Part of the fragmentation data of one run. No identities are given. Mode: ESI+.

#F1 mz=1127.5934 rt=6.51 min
> 20 %:
1127.5773, 576.2859, 575.2821
≤ 20 %:
1027.6484, 1026.6400, 1025.6376, 577.2847, 475.3508, 474.3476, 473.3427, 455.3314, 283.2624

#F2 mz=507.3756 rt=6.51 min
> 20 %:
501.8331, 501.3309, 499.3556, 498.8565, 429.3193, 133.0846
≤ 20 %:
505.8707, 504.5271, 500.8407, 490.3536, 430.3275, 415.2519, 408.3411, 283.0833, 210.1157, 131.0667, 125.1000, 102.0660

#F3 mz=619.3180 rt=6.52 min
> 20 %:
619.3088
≤ 20 %:
617.2917, 541.4524, 540.4451, 539.4148, 539.3529, 515.3517, 500.3589, 499.3600, 455.3278, 309.1259, 287.1455, 265.0992, 243.1192, 239.0859, 195.0579, 151.0315, 142.9374

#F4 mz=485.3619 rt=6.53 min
> 20 %:
482.4026, 479.8209, 479.3205, 477.3416, 476.8411
≤ 20 %:
483.4094, 483.3539, 478.3315, 477.8443, 465.3834, 407.3338, 393.2460, 392.7442, 384.2361, 301.2681, 291.2294, 188.1030, 133.0869

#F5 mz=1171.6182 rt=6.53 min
> 20 %:
620.3109, 619.3082
≤ 20 %:
1168.7590, 1138.6748, 637.3749, 622.3091, 621.3107, 613.2960, 576.3130, 575.2842, 549.3088, 518.3713, 517.3737, 505.2820, 500.3675, 499.3607, 495.3121, 461.2679

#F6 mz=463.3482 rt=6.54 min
> 20 %:
457.3068, 455.8313, 455.3270, 454.8293
≤ 20 %:
461.8340, 461.2726, 457.8032, 453.8409, 446.8117, 446.3192, 402.7945, 373.2136, 370.7345, 362.2193, 257.2455, 213.2174, 166.0877, 133.0831

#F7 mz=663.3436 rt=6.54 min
> 20 %:
663.3361
≤ 20 %:
583.4332, 575.2844, 564.4095, 563.4041, 562.3972, 561.3937, 545.3923, 544.3879, 543.3841, 499.3618, 283.2616, 283.1096, 265.0999, 243.1205, 239.0860, 195.0588, 142.9364

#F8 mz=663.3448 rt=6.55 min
> 20 %:
663.3370
≤ 20 %:
584.4563, 583.4368, 564.4075, 563.4026, 562.4005, 561.3941, 559.3813, 545.3895, 544.3888, 543.3868, 455.3321, 363.2468, 287.1437, 283.1109, 265.1053, 239.0876, 142.9374

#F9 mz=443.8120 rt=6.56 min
> 20 %:
441.8267, 436.3003, 435.7944, 435.2929, 433.8263, 433.3140, 432.8156, 424.3047, 351.7009, 351.1938, 340.2108, 221.1418, 188.1006, 177.1076, 133.0853
≤ 20 %:
440.3048, 434.3120, 327.2030

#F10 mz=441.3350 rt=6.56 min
> 20 %:
439.3539, 435.7943, 435.2956, 433.3188, 432.8159, 423.3592, 421.3461, 348.7198, 315.1780, 133.0850
≤ 20 %:
439.8152, 438.3706, 434.3286, 433.8102, 399.2513, 371.2338, 351.2016, 257.2448

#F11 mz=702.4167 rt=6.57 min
> 20 %:
606.4272, 605.4232
≤ 20 %:
607.4274, 587.4146

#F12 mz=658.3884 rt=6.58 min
> 20 %:
562.3994, 561.3975
≤ 20 %:
641.4841, 583.4348, 578.3737, 577.3704, 563.4025, 233.0671, 207.0511, 145.0167

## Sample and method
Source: Homo sapiens
MS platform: maXis
Preparation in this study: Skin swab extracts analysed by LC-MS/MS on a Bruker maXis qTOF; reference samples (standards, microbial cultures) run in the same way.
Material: skin swab
Study: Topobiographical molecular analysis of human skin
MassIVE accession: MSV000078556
